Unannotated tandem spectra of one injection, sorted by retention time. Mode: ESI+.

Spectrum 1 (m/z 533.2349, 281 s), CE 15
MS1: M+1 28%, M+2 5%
141.021 18
141.971 11
147.042 19
180.108 18
209.101 16
222.106 14
238.097 12
238.909 11
242.076 14
249.156 29
253.125 23
261.023 20
263.146 19
291.127 12
340.197 11
355.995 16
357.202 100
357.213 13
358.205 57
358.237 12
390.098 15
401.967 18
412.712 17
420.085 20
427.165 16
428.951 13
526.558 16
533.234 35

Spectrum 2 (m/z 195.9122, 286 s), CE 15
103.056 49
113.963 38
115.058 62
115.945 41
117.938 59
134.893 100
138.963 57
154.061 62
156.080 62
169.074 46
183.093 51

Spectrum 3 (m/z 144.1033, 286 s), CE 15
132.081 32
141.982 22
144.102 100

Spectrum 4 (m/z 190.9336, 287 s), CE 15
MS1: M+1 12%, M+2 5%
103.058 39
107.050 81
112.988 39
119.083 32
137.064 63
154.049 100
164.065 25
167.003 27
170.997 34
175.038 33

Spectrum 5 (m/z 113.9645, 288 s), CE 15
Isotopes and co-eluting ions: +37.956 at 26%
102.472 90
105.806 87
107.729 45
109.766 53
110.138 48
111.647 100

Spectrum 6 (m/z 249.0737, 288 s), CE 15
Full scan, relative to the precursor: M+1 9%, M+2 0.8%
117.069 20
120.051 33
128.062 50
129.903 52
132.902 27
132.906 58
134.924 38
135.044 19
149.907 100
149.911 75
150.914 63
151.888 40
162.063 70
167.921 53
168.060 29
169.147 23
169.907 23
170.921 22
173.060 24
175.815 39
175.991 24
180.917 24
182.052 19
190.936 18
196.035 20
203.108 41
204.110 20
217.099 24

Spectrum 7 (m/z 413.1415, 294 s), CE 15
135.977 54
135.985 61
136.078 54
151.032 59
185.096 59
187.112 66
207.073 59
218.017 61
228.157 61
236.125 54
237.108 100
246.960 61
249.303 51
252.723 54
254.745 49
262.052 71
302.933 63
311.837 71
313.812 59
314.029 68
326.816 49
350.192 73
356.161 90
366.167 81
368.147 90
389.162 49
409.049 68
413.144 56

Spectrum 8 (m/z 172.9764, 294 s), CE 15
103.055 44
129.072 100
131.929 43
132.082 45
133.105 52
135.943 100

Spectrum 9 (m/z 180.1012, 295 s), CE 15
104.051 41
113.962 100
120.081 71
120.955 49
122.092 67
134.109 47
136.023 30
139.008 60
139.097 60
152.068 49
153.053 51
180.099 69

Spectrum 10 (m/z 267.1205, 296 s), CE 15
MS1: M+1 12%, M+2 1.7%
100.991 42
103.053 58
118.880 51
119.086 48
130.116 58
132.907 84
134.002 49
139.052 59
140.032 46
141.071 39
150.984 42
156.890 80
164.059 37
165.069 49
170.887 38
178.855 46
180.099 49
180.210 48
190.201 41
190.870 65
203.980 41
211.036 41
225.888 58
228.891 48
237.897 100
238.274 44
239.262 44
249.145 44

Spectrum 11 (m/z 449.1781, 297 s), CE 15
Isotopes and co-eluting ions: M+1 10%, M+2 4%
123.044 2
130.089 3
186.020 2
196.115 2
198.094 2
238.053 1
258.785 4
276.160 6
277.164 2
279.003 2
280.054 2
284.115 2
286.110 2
286.120 4
291.022 2
300.159 2
305.760 2
312.872 2
331.803 2
362.741 2
380.074 2
414.033 1
419.065 2
429.723 1
431.131 2
435.161 1
442.744 2
449.178 100

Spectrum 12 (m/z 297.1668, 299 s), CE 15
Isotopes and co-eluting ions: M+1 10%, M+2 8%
105.068 59
124.131 41
128.967 42
138.851 61
145.055 68
149.008 47
149.909 42
150.037 61
155.882 100
156.891 44
163.062 41
170.922 59
173.077 53
187.058 49
189.095 58
197.038 49
198.208 51
203.842 71
214.271 49
214.822 49
223.000 54
233.099 54
274.053 49
278.897 81
281.290 47
283.036 42
286.351 47
292.965 58

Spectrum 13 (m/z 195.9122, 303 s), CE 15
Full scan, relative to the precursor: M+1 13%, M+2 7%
111.871 56
113.964 39
114.971 64
115.963 72
138.064 86
141.068 100
158.006 81

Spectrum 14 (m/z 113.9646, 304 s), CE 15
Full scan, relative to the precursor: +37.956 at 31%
100.988 68
101.967 100
105.995 93

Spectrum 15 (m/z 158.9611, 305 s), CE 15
115.105 43
124.268 100
140.907 38
144.072 81

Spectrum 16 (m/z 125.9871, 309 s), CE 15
114.370 62
114.918 100

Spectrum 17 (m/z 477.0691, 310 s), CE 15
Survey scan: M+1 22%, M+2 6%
120.080 66
133.103 45
175.113 57
203.071 38
209.848 51
233.117 72
233.772 36
239.116 72
240.145 51
257.996 77
258.110 45
258.998 40
261.920 53
283.029 55
301.037 60
303.147 36
303.160 100
303.812 51
304.014 40
320.036 72
324.069 51
334.811 49
338.719 38
341.904 87
369.802 89
371.829 36
398.735 40
420.170 40

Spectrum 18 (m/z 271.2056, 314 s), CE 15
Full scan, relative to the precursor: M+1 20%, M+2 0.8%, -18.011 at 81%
102.043 33
115.057 41
123.045 31
130.050 94
132.905 29
140.070 53
140.914 61
142.065 33
145.101 27
147.082 65
150.913 35
159.017 31
170.071 100
171.117 31
180.059 29
180.076 37
182.083 51
194.870 39
197.093 37
201.047 35
225.093 75
227.080 27
227.123 27
253.195 39

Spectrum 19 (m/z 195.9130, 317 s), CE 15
103.008 26
109.980 20
113.964 100
135.013 36
136.076 25
136.929 57
138.932 50
142.977 36
144.056 23
150.963 38
163.157 27

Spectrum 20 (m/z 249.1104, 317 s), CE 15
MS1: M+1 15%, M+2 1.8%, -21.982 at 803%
107.087 28
125.101 21
127.056 21
129.068 18
130.029 28
132.904 66
133.912 49
145.062 20
148.048 19
149.907 100
149.914 38
150.912 51
150.917 54
151.147 20
151.905 51
152.060 26
166.925 30
167.083 22
167.917 82
168.000 18
168.927 39
172.867 27
173.060 19
190.934 32
191.934 19
210.928 21
211.069 27
217.999 25

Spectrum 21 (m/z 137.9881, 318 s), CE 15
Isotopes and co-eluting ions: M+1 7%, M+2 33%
102.046 71
114.971 100

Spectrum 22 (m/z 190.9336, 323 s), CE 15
103.053 75
109.970 55
112.019 57
112.968 69
115.056 25
132.056 38
138.067 100
178.029 30
186.031 54

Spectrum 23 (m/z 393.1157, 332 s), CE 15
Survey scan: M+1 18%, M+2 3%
106.931 22
107.868 18
133.104 28
133.867 21
159.101 21
165.111 17
167.031 33
167.130 17
177.217 20
197.045 19
217.084 100
218.042 16
237.955 32
237.972 21
241.954 18
244.030 17
247.969 29
254.239 27
273.762 17
278.169 20
282.941 18
287.759 21
294.831 19
310.681 37
342.132 17
353.127 17
360.342 24
393.115 36

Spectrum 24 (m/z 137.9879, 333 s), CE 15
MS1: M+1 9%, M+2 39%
100.041 100
128.585 50

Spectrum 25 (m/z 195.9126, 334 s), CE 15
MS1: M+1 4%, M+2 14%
113.963 59
116.963 54
138.068 64
138.086 54
152.106 54
154.064 89
154.069 93
155.017 89
164.082 100
165.069 86
170.110 54

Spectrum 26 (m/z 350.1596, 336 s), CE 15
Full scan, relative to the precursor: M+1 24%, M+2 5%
105.068 16
124.088 16
125.020 25
125.024 100
126.026 14
127.096 20
135.080 18
135.120 16
149.906 18
156.862 26
173.092 13
178.911 21
179.019 14
190.035 14
191.077 15
203.842 14
210.000 13
211.065 13
233.853 20
240.843 13
241.850 20
246.110 17
262.948 14
269.985 13
291.081 14
313.244 24
316.023 16
335.105 15

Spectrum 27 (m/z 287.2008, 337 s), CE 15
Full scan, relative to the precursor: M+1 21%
109.030 70
117.014 43
119.087 48
120.083 61
126.950 64
128.898 75
142.074 45
145.087 45
145.101 58
149.064 66
155.859 52
158.106 86
162.062 59
168.902 48
172.078 70
176.071 82
183.986 48
185.135 100
191.971 55
194.907 45
199.101 66
220.887 66
227.886 43
231.912 52
237.863 61
246.956 55
250.898 68
262.955 55

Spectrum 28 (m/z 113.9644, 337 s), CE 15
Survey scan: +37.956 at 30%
111.955 100

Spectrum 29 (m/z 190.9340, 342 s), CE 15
104.951 21
131.083 57
135.045 100
149.080 31
150.002 27
161.060 25
167.083 31

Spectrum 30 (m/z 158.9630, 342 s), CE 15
105.074 20
115.059 100
124.076 22
130.067 16
131.086 19
134.070 51

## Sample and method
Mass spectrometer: Waters SYNAPT G2-S
